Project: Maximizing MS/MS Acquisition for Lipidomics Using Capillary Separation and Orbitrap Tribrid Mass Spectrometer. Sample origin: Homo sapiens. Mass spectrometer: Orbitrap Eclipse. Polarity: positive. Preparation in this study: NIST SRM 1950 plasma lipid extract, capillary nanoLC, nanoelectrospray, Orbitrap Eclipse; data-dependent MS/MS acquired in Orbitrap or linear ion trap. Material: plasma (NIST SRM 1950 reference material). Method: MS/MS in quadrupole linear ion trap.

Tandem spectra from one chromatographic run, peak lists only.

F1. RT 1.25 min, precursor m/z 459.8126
# Product m/z,Abund
224.9890,1.00
300.2120,0.65
166.9640,0.58
149.0320,0.55
240.0540,0.52
239.0881,0.47
226.0861,0.46
222.1740,0.41
298.9610,0.40
91.0010,0.35
227.0450,0.30
73.0630,0.28
221.0930,0.25
439.8900,0.24
167.9441,0.19
150.0010,0.19
299.2880,0.19
369.2381,0.17
299.7870,0.15
422.1141,0.14
421.6560,0.14
211.0400,0.12

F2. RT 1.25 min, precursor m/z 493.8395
# Product m/z,Abund
476.0960,1.00
402.1631,0.60
383.7070,0.33
404.0300,0.32
165.0241,0.27
378.2671,0.26
157.1270,0.25
161.0570,0.24
394.2790,0.22
424.9800,0.20
426.7580,0.19
465.8911,0.18
444.0020,0.18
408.4160,0.18
420.9970,0.18
484.0060,0.17
394.6890,0.17
265.9220,0.17
388.1320,0.16
343.8560,0.16
292.9581,0.15
200.9461,0.15

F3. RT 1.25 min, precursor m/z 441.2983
# Product m/z,Abund
98.9741,1.00
353.1021,0.49
100.0740,0.42
335.2751,0.24
58.9220,0.24
117.0910,0.22
174.9100,0.14
364.0440,0.13
404.7711,0.13
153.9631,0.13
129.0820,0.12
389.1400,0.11
214.1310,0.11
123.0881,0.11
327.3581,0.10
428.1870,0.10
306.0100,0.09
87.0410,0.09
340.0840,0.09
215.8030,0.08
336.6740,0.07
315.2921,0.07

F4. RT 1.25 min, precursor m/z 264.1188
# Product m/z,Abund
222.1221,1.00
246.1061,0.40
204.2110,0.25
56.9470,0.22
161.9510,0.18
215.9190,0.17
203.7990,0.14
138.0160,0.14
235.9821,0.13
151.0830,0.13
206.0901,0.11
109.0530,0.11
127.1100,0.11
249.2211,0.11
95.9500,0.10
200.2070,0.10
223.1791,0.10
125.0330,0.09
217.9691,0.09
190.9320,0.09
212.8130,0.07
114.8680,0.07

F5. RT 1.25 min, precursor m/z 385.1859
# Product m/z,Abund
226.0490,1.00
225.0611,0.62
240.0421,0.40
222.0550,0.32
239.0930,0.32
300.0180,0.25
221.0420,0.20
73.0001,0.20
91.1000,0.17
148.9980,0.17
167.0090,0.16
296.0170,0.13
228.0021,0.12
149.9500,0.11
299.0970,0.09
227.0420,0.09
168.2060,0.09
245.0950,0.08
219.0091,0.07
99.0490,0.07
263.0110,0.06
282.0290,0.06

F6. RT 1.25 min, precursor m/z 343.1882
# Product m/z,Abund
163.0251,1.00
72.9520,0.74
104.9940,0.65
90.9690,0.61
219.9900,0.47
201.9220,0.30
325.0970,0.29
327.1590,0.27
93.0530,0.20
75.0551,0.20
83.0510,0.17
149.0401,0.16
81.1121,0.15
100.0920,0.15
240.0900,0.14
70.9380,0.12
57.0240,0.12
256.8930,0.11
157.0721,0.11
123.0420,0.10
255.0051,0.09
163.8701,0.08

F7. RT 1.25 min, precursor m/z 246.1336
# Product m/z,Abund
115.1150,1.00
69.0220,0.48
161.9660,0.30
218.0270,0.22
133.8610,0.15
83.0620,0.14
97.0750,0.11
72.9720,0.11
159.8851,0.11
114.1380,0.10
109.0921,0.09
99.1350,0.08
163.9240,0.07
162.9540,0.07
54.9110,0.07
228.2610,0.07
131.9261,0.06
190.1000,0.05
229.1540,0.04
235.8431,0.04
135.8760,0.04
182.8450,0.04

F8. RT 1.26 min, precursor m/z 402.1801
# Product m/z,Abund
99.0780,1.00
224.9471,0.64
226.0551,0.58
296.1150,0.56
240.0600,0.44
239.1430,0.36
100.1021,0.34
300.0230,0.33
222.0740,0.31
149.0900,0.26
221.1460,0.25
314.2420,0.19
166.8911,0.18
295.1300,0.15
168.0710,0.13
72.9330,0.13
227.1860,0.13
299.2050,0.08
228.0391,0.07
185.0690,0.07
298.9000,0.06
149.9380,0.06

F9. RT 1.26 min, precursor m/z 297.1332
# Product m/z,Abund
227.0670,1.00
225.0110,0.31
91.0511,0.30
72.9521,0.29
54.9330,0.28
225.9670,0.24
229.0000,0.18
81.0571,0.16
56.9600,0.15
283.0490,0.11
75.0370,0.09
83.0500,0.09
93.0400,0.09
97.1290,0.09
280.9780,0.08
95.1301,0.05
69.0310,0.05
266.9770,0.05
74.0381,0.04
85.0460,0.04
121.1471,0.04
161.0491,0.04

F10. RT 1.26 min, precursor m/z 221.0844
# Product m/z,Abund
148.9870,1.00
73.0250,0.24
90.9610,0.23
75.0680,0.09
209.0170,0.09
177.0690,0.07
121.1290,0.06
44.9331,0.05
107.0640,0.04
68.9800,0.04
57.0240,0.04
163.0050,0.04
211.0130,0.04
109.1051,0.04
92.0330,0.03
74.1020,0.03
123.0100,0.03
135.0910,0.03
139.1231,0.03
89.0420,0.02
95.0851,0.02
145.0000,0.02

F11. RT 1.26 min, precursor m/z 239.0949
# Product m/z,Abund
222.0310,1.00
90.9500,0.28
92.0200,0.22
74.1030,0.18
158.0660,0.18
72.9390,0.18
106.1261,0.17
194.2201,0.15
88.0371,0.15
58.8891,0.14
56.9620,0.14
111.0940,0.11
90.0181,0.10
223.0561,0.10
123.9891,0.10
155.9671,0.09
213.9481,0.09
130.0851,0.08
122.1050,0.08
140.0901,0.08
210.9440,0.07
167.9321,0.07

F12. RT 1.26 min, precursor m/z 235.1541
# Product m/z,Abund
179.0830,1.00
56.9271,0.91
95.0250,0.07
122.9871,0.06
177.1071,0.05
217.1991,0.04
101.1130,0.04
160.9621,0.04
174.9970,0.04
147.0480,0.03
81.0811,0.03
107.0671,0.03
93.0431,0.03
66.9891,0.02
40.9991,0.02
135.0660,0.02
174.1430,0.02
218.2341,0.02
131.0291,0.02
159.0271,0.02
54.9490,0.02
151.0201,0.02

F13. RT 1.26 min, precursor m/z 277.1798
# Product m/z,Abund
60.0040,1.00
236.2970,0.31
214.1551,0.21
235.9470,0.18
259.9310,0.16
104.9950,0.16
156.9060,0.14
222.0830,0.14
159.9681,0.13
179.1271,0.13
158.0041,0.12
56.9310,0.11
215.9570,0.11
172.1370,0.10
109.0431,0.09
202.9961,0.09
162.0471,0.09
58.0010,0.08
190.7750,0.08
121.1141,0.08
120.1480,0.07
206.1260,0.07

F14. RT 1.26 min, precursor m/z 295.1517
# Product m/z,Abund
225.0641,1.00
91.0340,0.23
72.9370,0.19
226.9711,0.14
56.9771,0.03
229.1040,0.02
225.8691,0.01
208.9901,0.01
221.1870,0.01
239.1261,0.01

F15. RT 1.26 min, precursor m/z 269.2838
# Product m/z,Abund
99.0431,1.00
54.9260,0.28
57.0051,0.07
83.0900,0.06
69.0170,0.05
97.0860,0.04
81.0410,0.04
71.0070,0.04
111.0710,0.03
95.0110,0.03
212.9271,0.03
125.0170,0.03
153.0630,0.03
135.1540,0.02
123.1290,0.02
149.1331,0.02
251.1351,0.02
167.0090,0.02
85.0050,0.02
109.1190,0.01
195.1590,0.01
211.1530,0.01

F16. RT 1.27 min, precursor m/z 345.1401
# Product m/z,Abund
98.9600,1.00
108.1411,0.81
317.9150,0.62
222.1200,0.44
127.9480,0.30
259.2010,0.30
198.9681,0.28
222.9581,0.27
212.9880,0.25
328.1891,0.23
239.9340,0.21
204.0620,0.20
99.9270,0.19
253.1360,0.18
304.1601,0.18
141.1191,0.17
272.1650,0.15
145.1800,0.14
257.0781,0.14
146.8440,0.14
180.9640,0.14
301.0490,0.14

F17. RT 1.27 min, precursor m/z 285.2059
# Product m/z,Abund
268.8781,1.00
159.9290,1.00
99.0290,0.98
143.0070,0.82
142.0741,0.73
144.0630,0.72
88.0680,0.69
56.9400,0.51
216.0400,0.50
71.0021,0.42
89.1001,0.41
267.1900,0.36
270.9951,0.35
62.9820,0.30
95.0751,0.29
197.1401,0.27
160.9440,0.27
69.0820,0.26
109.0491,0.24
85.0020,0.23
131.9760,0.21
83.0801,0.19

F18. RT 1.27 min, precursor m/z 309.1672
# Product m/z,Abund
58.9491,1.00
56.9901,0.14
122.8810,0.08
117.0630,0.07
290.9170,0.06
133.0651,0.03
109.1260,0.03
99.0421,0.03
175.0690,0.03
90.8920,0.03
121.0361,0.02
101.0870,0.02
291.2680,0.02
221.1761,0.02
92.9270,0.02
236.8950,0.02
110.9930,0.02
292.1230,0.02
159.0100,0.02
71.0611,0.02
209.2660,0.02
149.1851,0.02

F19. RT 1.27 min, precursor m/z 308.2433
# Product m/z,Abund
101.0530,1.00
58.9951,0.60
56.9770,0.29
120.9190,0.24
291.1221,0.24
121.9941,0.23
159.0990,0.19
72.9910,0.15
69.1021,0.13
266.1100,0.12
204.9980,0.11
273.0640,0.11
99.9740,0.10
213.9651,0.10
141.9700,0.10
290.1151,0.10
157.1330,0.09
71.0460,0.09
137.8751,0.08
97.0030,0.08
135.1641,0.07
248.8280,0.07

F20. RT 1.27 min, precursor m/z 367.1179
# Product m/z,Abund
101.0021,1.00
58.9690,0.12
244.8821,0.08
294.0770,0.06
133.1381,0.06
243.9191,0.06
85.0560,0.06
223.0350,0.06
117.1141,0.05
347.7310,0.05
287.1631,0.05
108.9160,0.04
318.9761,0.04
228.9420,0.04
250.9870,0.04
289.7110,0.04
197.0991,0.03
72.0670,0.03
326.0010,0.03
56.9580,0.03
206.9960,0.03
280.2410,0.03

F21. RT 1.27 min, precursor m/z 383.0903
# Product m/z,Abund
240.9710,1.00
258.8200,0.31
164.1780,0.25
87.0211,0.15
196.8041,0.15
58.9120,0.14
100.8861,0.13
363.8771,0.11
248.8360,0.09
295.8130,0.09
268.1790,0.08
282.1870,0.08
328.0910,0.08
286.2240,0.08
380.3440,0.07
175.0730,0.07
321.7641,0.07
230.0191,0.07
210.7940,0.07
197.1511,0.07
84.9591,0.06
142.1630,0.06

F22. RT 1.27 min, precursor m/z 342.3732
# Product m/z,Abund
98.9520,1.00
73.0450,0.32
99.9591,0.32
56.9460,0.24
54.9030,0.22
90.9860,0.21
289.1490,0.21
85.0670,0.17
92.9680,0.09
200.9490,0.09
80.9080,0.08
86.0971,0.08
83.0330,0.08
242.0711,0.08
271.7470,0.08
326.1160,0.07
70.9971,0.07
307.2070,0.07
269.9630,0.06
297.2090,0.06
120.9370,0.05
211.9521,0.05

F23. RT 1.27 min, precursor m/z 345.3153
# Product m/z,Abund
221.9191,1.00
204.1890,0.28
203.8690,0.24
327.1411,0.11
213.1820,0.11
329.0020,0.09
95.0660,0.08
303.0290,0.08
155.0570,0.07
285.0220,0.07
122.8960,0.07
227.1941,0.07
111.0331,0.07
180.0670,0.07
214.9890,0.06
71.0810,0.06
192.9381,0.06
96.0641,0.06
186.0020,0.06
219.0161,0.06
256.1011,0.05
174.9490,0.05

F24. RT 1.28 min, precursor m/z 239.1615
# Product m/z,Abund
221.0280,1.00
91.0400,0.55
73.0080,0.35
105.0380,0.27
89.0130,0.20
56.9300,0.14
119.0330,0.12
122.9800,0.11
109.0100,0.11
95.1220,0.09
163.0361,0.09
69.0701,0.08
59.0030,0.08
165.0860,0.08
148.9950,0.08
133.1421,0.07
121.1281,0.07
80.9610,0.07
137.0040,0.06
93.0381,0.06
70.9850,0.06
179.0711,0.06

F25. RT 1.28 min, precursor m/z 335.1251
# Product m/z,Abund
148.8480,1.00
308.0250,0.62
56.9861,0.57
149.8220,0.53
258.7930,0.39
89.0980,0.36
240.8781,0.35
85.9651,0.32
202.9761,0.32
254.8120,0.32
99.8720,0.32
104.9531,0.31
243.7210,0.31
318.1790,0.31
129.0101,0.30
81.0400,0.30
213.1770,0.29
84.8900,0.29
318.7530,0.27
206.0670,0.26
275.9420,0.26
193.9350,0.25

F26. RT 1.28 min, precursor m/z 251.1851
# Product m/z,Abund
58.9930,1.00
235.1940,0.47
196.0810,0.41
56.9870,0.35
60.0060,0.31
224.0051,0.23
101.0571,0.21
148.8240,0.18
228.8940,0.18
150.9240,0.15
123.0000,0.14
95.1080,0.13
121.0680,0.13
193.1100,0.13
149.9051,0.13
233.8540,0.12
177.9690,0.12
107.1050,0.10
174.9041,0.09
149.1470,0.09
217.1080,0.09
178.9080,0.09

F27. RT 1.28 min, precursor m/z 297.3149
# Product m/z,Abund
226.9760,1.00
225.0560,0.32
73.0191,0.29
90.9721,0.26
226.0860,0.23
54.9631,0.22
282.9620,0.19
56.9180,0.17
68.9751,0.14
97.0670,0.14
83.0730,0.11
75.0000,0.10
80.9930,0.08
85.0781,0.08
229.0110,0.08
111.1161,0.06
93.0090,0.06
121.1270,0.06
135.1030,0.05
177.0520,0.05
280.9940,0.05
123.1211,0.05

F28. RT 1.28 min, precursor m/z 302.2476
# Product m/z,Abund
99.0311,1.00
54.9310,0.14
102.1400,0.12
163.0661,0.10
56.9180,0.09
213.0111,0.08
202.1460,0.07
141.0481,0.06
249.1581,0.05
66.9810,0.04
123.0240,0.04
284.1320,0.04
92.9621,0.04
158.9260,0.04
85.1100,0.04
145.0101,0.04
106.9770,0.03
285.1300,0.03
81.0290,0.03
105.0300,0.03
242.8900,0.03
198.9290,0.03

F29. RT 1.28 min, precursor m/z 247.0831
# Product m/z,Abund
224.0210,1.00
229.0680,0.50
173.1670,0.33
100.0551,0.29
162.9490,0.27
119.1361,0.26
144.8860,0.26
57.0090,0.25
69.0030,0.25
219.0291,0.25
177.0441,0.24
175.0121,0.22
121.1161,0.21
123.1191,0.20
131.0220,0.18
107.1440,0.17
147.1290,0.16
115.0881,0.16
81.0610,0.15
191.0941,0.14
42.9170,0.14
59.0300,0.13

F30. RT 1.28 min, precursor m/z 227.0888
# Product m/z,Abund
55.0081,1.00
83.0100,0.50
72.9681,0.17
209.1500,0.09
123.1140,0.04
121.1171,0.04
95.0450,0.04
107.0430,0.03
109.0930,0.03
56.9520,0.03
84.9611,0.03
199.1350,0.03
97.0870,0.03
135.0950,0.02
149.0161,0.02
68.9820,0.02
70.9771,0.02
173.0391,0.02
93.0680,0.01
110.9980,0.01
81.0150,0.01
163.1411,0.01

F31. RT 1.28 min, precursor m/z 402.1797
# Product m/z,Abund
227.0300,1.00
297.9741,0.82
149.0030,0.66
226.0871,0.65
240.0721,0.57
225.1341,0.44
300.9570,0.38
227.9460,0.35
301.9660,0.32
222.0400,0.31
316.1100,0.30
223.8930,0.28
223.0630,0.27
296.0730,0.27
71.0980,0.27
167.1210,0.25
386.9651,0.24
241.0830,0.23
326.8100,0.22
296.8600,0.20
241.9570,0.19
224.2180,0.19

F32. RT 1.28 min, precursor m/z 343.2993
# Product m/z,Abund
163.1140,1.00
105.0051,0.90
72.9700,0.60
327.0120,0.32
91.0291,0.31
220.0591,0.22
56.9370,0.19
95.1240,0.18
110.9921,0.17
325.3381,0.16
175.1251,0.15
324.8850,0.15
137.1790,0.14
213.0711,0.13
226.9501,0.12
74.9650,0.12
108.9970,0.12
143.1401,0.12
69.0960,0.11
278.9100,0.11
71.0661,0.11
325.9451,0.11

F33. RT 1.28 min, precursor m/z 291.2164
# Product m/z,Abund
101.0461,1.00
123.0920,0.19
58.9451,0.17
148.9611,0.12
85.0641,0.07
191.0981,0.07
247.3071,0.06
275.3040,0.05
109.1120,0.05
237.0011,0.05
104.9440,0.05
125.1050,0.05
95.0560,0.05
134.9361,0.04
215.1950,0.04
172.8930,0.04
180.9000,0.04
106.9890,0.04
136.9630,0.04
71.0121,0.04
189.0490,0.03
118.9800,0.03

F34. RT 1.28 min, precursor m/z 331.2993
# Product m/z,Abund
98.9590,1.00
107.9690,0.47
91.0600,0.15
271.1001,0.13
149.0431,0.10
54.9170,0.09
176.8901,0.08
312.9971,0.07
229.0620,0.06
56.9741,0.06
238.0710,0.06
224.0141,0.06
225.0370,0.05
146.9720,0.05
92.0410,0.05
189.0331,0.05
161.1021,0.04
109.0070,0.04
202.8740,0.04
222.1690,0.04
137.0591,0.04
143.1880,0.04

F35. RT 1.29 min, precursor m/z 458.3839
# Product m/z,Abund
127.1670,1.00
198.9620,0.61
261.1410,0.36
203.0980,0.31
87.9760,0.31
153.0221,0.28
126.8440,0.24
147.0391,0.24
239.1770,0.23
453.9701,0.23
109.1130,0.23
374.3240,0.21
122.9440,0.18
387.1950,0.18
405.7021,0.17
282.0250,0.16
294.9340,0.15
283.1650,0.15
133.1610,0.15
368.3920,0.15
216.8620,0.15
208.7770,0.15

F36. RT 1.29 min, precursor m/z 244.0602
# Product m/z,Abund
83.0550,1.00
54.8960,0.77
159.8850,0.28
72.9840,0.27
244.0620,0.22
216.1150,0.16
84.9791,0.13
188.0330,0.10
111.9901,0.09
131.8820,0.07
225.9940,0.07
163.1880,0.07
157.9690,0.06
129.9680,0.06
233.8810,0.05
80.9901,0.05
97.0331,0.04
213.8651,0.04
181.0150,0.04
167.0750,0.04
170.1880,0.04
56.9190,0.04

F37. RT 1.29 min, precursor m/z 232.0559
# Product m/z,Abund
204.1650,1.00
99.0060,0.61
149.9950,0.49
95.0681,0.47
100.0110,0.42
97.0341,0.40
54.9781,0.38
123.0861,0.34
206.0941,0.33
119.0021,0.33
101.0660,0.33
160.0551,0.32
214.2431,0.26
176.0680,0.23
173.9930,0.23
110.9950,0.21
196.0910,0.20
203.7830,0.20
203.1700,0.19
70.0891,0.18
71.0581,0.18
132.0051,0.17

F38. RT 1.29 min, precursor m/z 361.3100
# Product m/z,Abund
129.0501,1.00
185.0750,0.54
343.1220,0.39
163.0611,0.34
100.0771,0.28
96.9741,0.27
217.0000,0.23
203.1541,0.19
86.9341,0.18
99.1240,0.18
171.0690,0.18
215.0330,0.17
261.3210,0.17
344.8220,0.15
80.9610,0.15
68.9410,0.14
342.8040,0.14
115.0101,0.14
94.9450,0.14
244.8140,0.13
187.0490,0.13
221.1191,0.13

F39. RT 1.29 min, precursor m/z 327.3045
# Product m/z,Abund
99.0151,1.00
232.9370,0.48
153.0110,0.29
250.9521,0.23
175.0280,0.18
95.0780,0.12
171.0381,0.12
151.9600,0.11
56.9330,0.07
229.1560,0.07
309.1900,0.07
67.0030,0.07
145.1410,0.05
228.0801,0.05
80.9690,0.05
58.9730,0.05
215.0530,0.05
71.0380,0.05
69.0420,0.04
163.9440,0.04
88.0841,0.04
76.9740,0.04

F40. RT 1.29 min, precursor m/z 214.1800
# Product m/z,Abund
214.1820,1.00
94.9610,0.75
140.9451,0.46
56.9981,0.25
76.9930,0.13
157.9461,0.12
114.0080,0.12
69.9671,0.12
68.9331,0.12
105.0360,0.10
81.0400,0.10
96.9900,0.10
109.0270,0.09
99.9671,0.09
186.1760,0.09
88.1060,0.08
85.1161,0.08
195.9041,0.08
138.0370,0.07
150.9980,0.07
156.9420,0.06
83.1170,0.06

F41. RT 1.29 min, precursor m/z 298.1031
# Product m/z,Abund
228.0010,1.00
226.9700,0.70
226.1240,0.67
98.9851,0.47
73.0041,0.28
282.1710,0.27
91.0941,0.23
73.9421,0.21
54.9320,0.21
279.9570,0.21
68.9710,0.20
284.0511,0.18
57.0820,0.18
111.0380,0.16
93.0600,0.15
91.9530,0.14
229.9720,0.14
228.7740,0.13
281.1801,0.13
210.0461,0.12
74.9550,0.11
123.0940,0.11

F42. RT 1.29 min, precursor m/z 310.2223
# Product m/z,Abund
101.1300,1.00
58.9800,0.74
56.9591,0.18
265.1031,0.17
149.0290,0.10
292.0270,0.10
122.9460,0.08
142.0970,0.08
207.1861,0.06
176.9070,0.06
292.9620,0.05
117.0830,0.05
228.2601,0.05
68.9760,0.04
217.8680,0.04
249.7641,0.04
109.1330,0.03
203.2280,0.03
222.2640,0.03
209.2411,0.03
225.9770,0.03
293.8010,0.03

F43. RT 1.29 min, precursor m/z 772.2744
# Product m/z,Abund
296.0520,1.00
239.0880,0.86
300.1460,0.62
224.8851,0.56
300.8970,0.48
220.8710,0.45
240.1650,0.44
371.1690,0.40
227.9651,0.38
149.1750,0.36
222.1671,0.35
640.0261,0.28
167.0820,0.28
165.0490,0.27
241.1600,0.26
295.1911,0.26
226.9430,0.25
225.9400,0.25
372.1530,0.24
298.9300,0.22
555.1080,0.21
70.0261,0.21

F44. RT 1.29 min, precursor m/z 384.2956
# Product m/z,Abund
58.9380,1.00
83.0951,0.33
355.9621,0.32
56.9420,0.30
117.0951,0.29
228.2121,0.25
238.8921,0.22
367.1190,0.22
263.2330,0.20
221.8370,0.19
317.8210,0.19
193.1810,0.18
361.1161,0.17
95.1190,0.15
111.1410,0.15
143.0260,0.14
345.8060,0.13
281.6920,0.13
125.8670,0.13
238.2960,0.13
226.2660,0.13
203.1150,0.12

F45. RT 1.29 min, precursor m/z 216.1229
# Product m/z,Abund
123.0370,1.00
160.0090,0.39
188.0491,0.36
88.0350,0.19
198.0780,0.17
121.0030,0.14
121.9851,0.12
146.0541,0.12
119.9580,0.12
54.9920,0.11
170.0240,0.10
95.0700,0.09
93.0140,0.09
180.9210,0.09
114.0211,0.09
57.0160,0.09
133.9700,0.09
83.0291,0.08
131.9450,0.08
70.0410,0.07
115.9181,0.07
133.1490,0.06

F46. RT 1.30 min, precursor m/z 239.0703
# Product m/z,Abund
221.0230,1.00
91.0270,0.55
73.0130,0.38
105.0440,0.36
44.9090,0.32
89.0570,0.23
163.0510,0.15
57.0360,0.13
123.0670,0.13
95.0700,0.10
148.9441,0.09
80.9750,0.08
137.0430,0.08
183.1260,0.08
54.9401,0.08
133.1390,0.08
175.0700,0.08
58.9321,0.07
70.8940,0.07
83.0390,0.07
164.9420,0.07
109.0750,0.07

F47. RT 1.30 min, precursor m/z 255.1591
# Product m/z,Abund
97.0881,1.00
68.9860,0.65
95.0960,0.51
136.9850,0.44
139.0190,0.44
135.0130,0.43
114.1380,0.41
111.0620,0.40
99.0660,0.40
236.9290,0.37
83.0110,0.36
177.1921,0.34
70.9401,0.33
153.1280,0.32
159.0500,0.32
237.2600,0.32
109.0960,0.32
212.9460,0.31
149.1441,0.28
125.1050,0.28
199.0851,0.27
179.0750,0.26

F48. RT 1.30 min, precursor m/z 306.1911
# Product m/z,Abund
99.0561,1.00
72.9521,0.18
134.9970,0.14
288.3510,0.11
164.0290,0.08
56.9690,0.08
165.0751,0.08
54.9330,0.07
261.1641,0.06
83.1101,0.06
287.9460,0.05
230.9040,0.05
113.0311,0.05
88.0770,0.05
151.0990,0.04
210.8170,0.04
242.9291,0.04
289.0031,0.03
84.8651,0.03
151.9671,0.03
270.2260,0.03
174.1301,0.03

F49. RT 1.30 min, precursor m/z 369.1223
# Product m/z,Abund
129.0540,1.00
111.0750,0.73
286.0511,0.71
73.0150,0.67
91.0220,0.53
355.9970,0.47
101.0610,0.43
146.9420,0.37
129.9660,0.36
112.0590,0.30
302.0881,0.28
150.0400,0.27
71.0780,0.23
92.0140,0.23
56.9300,0.21
148.9530,0.19
299.9710,0.19
102.0981,0.19
285.2040,0.18
148.0670,0.16
301.1171,0.15
169.0551,0.15

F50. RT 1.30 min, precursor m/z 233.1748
# Product m/z,Abund
56.9530,1.00
105.0190,0.75
187.0221,0.52
54.9081,0.45
58.8870,0.44
173.1090,0.42
159.0900,0.41
145.0840,0.40
121.1481,0.34
135.0580,0.33
214.9851,0.30
217.1810,0.30
130.9450,0.30
171.0911,0.28
98.9060,0.28
151.1810,0.27
175.1250,0.23
93.1120,0.23
219.0390,0.20
90.9670,0.20
106.9850,0.19
71.0021,0.19

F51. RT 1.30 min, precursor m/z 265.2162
# Product m/z,Abund
177.0771,1.00
149.0490,0.91
135.0331,0.75
95.0511,0.71
219.0800,0.66
223.2150,0.62
58.9071,0.60
109.1000,0.59
54.9470,0.50
83.0481,0.50
97.0961,0.50
106.9940,0.48
121.0700,0.48
110.9870,0.47
153.0240,0.46
137.1121,0.46
72.9691,0.43
247.1610,0.43
133.0090,0.42
123.0771,0.41
127.0550,0.41
80.9540,0.40

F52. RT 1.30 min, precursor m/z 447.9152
# Product m/z,Abund
99.0110,1.00
362.0851,0.92
208.9600,0.79
149.0000,0.44
91.0781,0.39
360.2451,0.38
226.0791,0.31
321.0041,0.30
359.7401,0.20
361.1910,0.19
363.0920,0.19
167.9321,0.18
357.8771,0.17
358.4391,0.16
372.2700,0.16
72.9900,0.15
259.0921,0.15
318.1990,0.15
360.8120,0.14
318.9731,0.12
222.8191,0.11
101.0311,0.11

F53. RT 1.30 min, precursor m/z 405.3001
# Product m/z,Abund
298.0920,1.00
226.0120,0.54
240.1111,0.53
224.0100,0.51
301.9501,0.51
148.9391,0.43
300.9490,0.42
223.2510,0.41
228.0020,0.40
241.2970,0.39
227.0500,0.37
225.1391,0.37
240.9840,0.35
242.1030,0.30
387.1370,0.28
296.9240,0.25
151.0360,0.24
167.1361,0.24
222.1390,0.23
70.9991,0.23
285.0930,0.23
85.0410,0.21

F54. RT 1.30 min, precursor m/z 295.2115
# Product m/z,Abund
225.1111,1.00
72.9800,0.21
91.0181,0.21
227.0060,0.15
56.9961,0.04
228.9910,0.02
277.2111,0.01
208.9910,0.01
225.7560,0.01
75.0001,0.01

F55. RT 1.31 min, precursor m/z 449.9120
# Product m/z,Abund
98.8710,1.00
210.8471,0.67
91.0700,0.53
355.1880,0.49
208.7720,0.37
320.7710,0.34
178.9850,0.30
330.8530,0.29
338.2100,0.27
362.0051,0.23
310.1720,0.23
209.1010,0.23
321.1130,0.22
319.0831,0.22
382.0651,0.21
314.3000,0.21
362.8551,0.20
113.1511,0.20
430.2630,0.19
342.7470,0.19
133.0600,0.18
328.6750,0.18

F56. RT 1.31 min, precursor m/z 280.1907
# Product m/z,Abund
149.9940,1.00
148.9821,0.82
206.9951,0.18
57.0090,0.12
100.9570,0.07
86.9620,0.06
59.0141,0.06
262.2310,0.05
221.0120,0.04
163.1570,0.04
179.1550,0.04
95.9160,0.03
220.1460,0.03
104.8930,0.03
121.9340,0.03
83.0570,0.02
156.8640,0.02
249.0241,0.02
238.8260,0.02
59.9361,0.02
219.0040,0.02
245.1120,0.02

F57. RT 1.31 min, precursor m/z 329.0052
# Product m/z,Abund
91.0300,1.00
98.9331,0.68
148.9430,0.66
240.9630,0.23
223.0101,0.20
179.0711,0.18
301.8880,0.15
240.1970,0.14
259.2321,0.14
100.0470,0.12
276.9760,0.11
220.9311,0.11
241.2650,0.11
226.8970,0.10
71.0921,0.10
85.9801,0.08
256.9030,0.08
150.8070,0.07
176.2050,0.07
64.9650,0.07
131.0701,0.07
238.2460,0.06

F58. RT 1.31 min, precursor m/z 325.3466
# Product m/z,Abund
56.9800,1.00
86.0250,0.49
71.0620,0.40
82.9570,0.40
111.0640,0.32
101.0550,0.30
96.9691,0.28
81.0131,0.28
136.9330,0.28
84.9940,0.25
58.9540,0.23
159.0601,0.23
265.1451,0.22
90.9040,0.22
222.8541,0.21
289.2540,0.21
184.7990,0.21
307.1640,0.20
113.0411,0.19
173.2051,0.18
122.8760,0.17
107.1111,0.17

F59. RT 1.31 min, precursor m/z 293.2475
# Product m/z,Abund
101.1040,1.00
58.9830,0.19
149.0080,0.17
122.9910,0.13
275.2551,0.11
57.0041,0.10
229.0591,0.05
195.0740,0.05
119.0371,0.05
234.9820,0.05
134.9780,0.05
150.9911,0.04
257.1011,0.04
145.1080,0.04
54.9110,0.04
83.0020,0.04
42.9121,0.04
163.0800,0.04
120.9561,0.04
205.0590,0.04
152.8800,0.04
233.2721,0.03

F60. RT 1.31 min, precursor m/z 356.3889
# Product m/z,Abund
286.0920,1.00
73.0061,0.79
91.0710,0.71
56.9810,0.31
284.9960,0.30
249.2081,0.28
91.9030,0.27
73.9550,0.24
338.1360,0.18
83.0480,0.15
270.0150,0.14
71.0730,0.13
253.1591,0.13
161.0850,0.11
114.0471,0.11
177.1851,0.09
231.2030,0.09
311.2350,0.09
86.9550,0.08
108.0371,0.08
227.2131,0.08
142.9930,0.07
